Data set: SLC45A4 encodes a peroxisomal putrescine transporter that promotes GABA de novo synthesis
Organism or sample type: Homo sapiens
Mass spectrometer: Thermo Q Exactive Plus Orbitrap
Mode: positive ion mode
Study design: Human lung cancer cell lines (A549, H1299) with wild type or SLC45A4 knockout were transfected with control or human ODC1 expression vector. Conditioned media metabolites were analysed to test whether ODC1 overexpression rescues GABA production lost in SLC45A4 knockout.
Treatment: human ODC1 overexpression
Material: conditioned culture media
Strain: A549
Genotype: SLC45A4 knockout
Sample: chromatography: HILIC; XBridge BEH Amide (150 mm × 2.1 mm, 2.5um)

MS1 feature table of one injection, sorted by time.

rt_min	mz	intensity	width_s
4.64	317.209	3.8e4	10
4.64	322.213	3.7e4	38
4.65	538.879	1.8e5	17
4.65	588.959	1.1e5	16
4.65	595.935	9.4e4	15
4.65	496.304	5.2e4	26
4.65	595.912	4.5e4	10
4.65	580.910	3.9e4	17
4.66	217.107	7.9e4	2
4.67	576.910	1.5e5	17
4.67	553.913	1.2e5	17
4.67	550.915	5.2e4	17
4.67	555.890	4.3e4	12
4.67	262.113	4.2e4	9
4.67	567.941	3.9e4	10
4.68	160.097	4.7e4	26
4.68	300.114	4.3e4	7
4.69	612.941	4.6e4	19
4.71	222.113	4.0e4	21
4.72	183.077	3.8e4	6
4.72	151.062	1.7e5	18
4.72	226.129	1.6e5	9
4.72	220.118	1.4e5	9
4.73	148.043	7.5e4	14
4.74	104.053	1.3e5	15
4.75	152.054	1.4e5	16
4.75	102.038	9.2e4	16
4.75	146.118	5.3e4	27
4.75	672.409	3.7e4	6
4.76	242.100	1.2e5	11
4.76	376.102	6.2e4	11
4.76	309.126	4.7e4	7
4.77	397.080	5.8e4	11
4.78	355.112	7.7e4	10
4.78	187.058	1.0e5	45
4.79	307.111	7.2e4	8
4.80	144.102	1.8e5	12
4.85	227.991	5.4e4	17
4.85	259.105	5.0e4	46
4.89	301.056	4.9e4	40
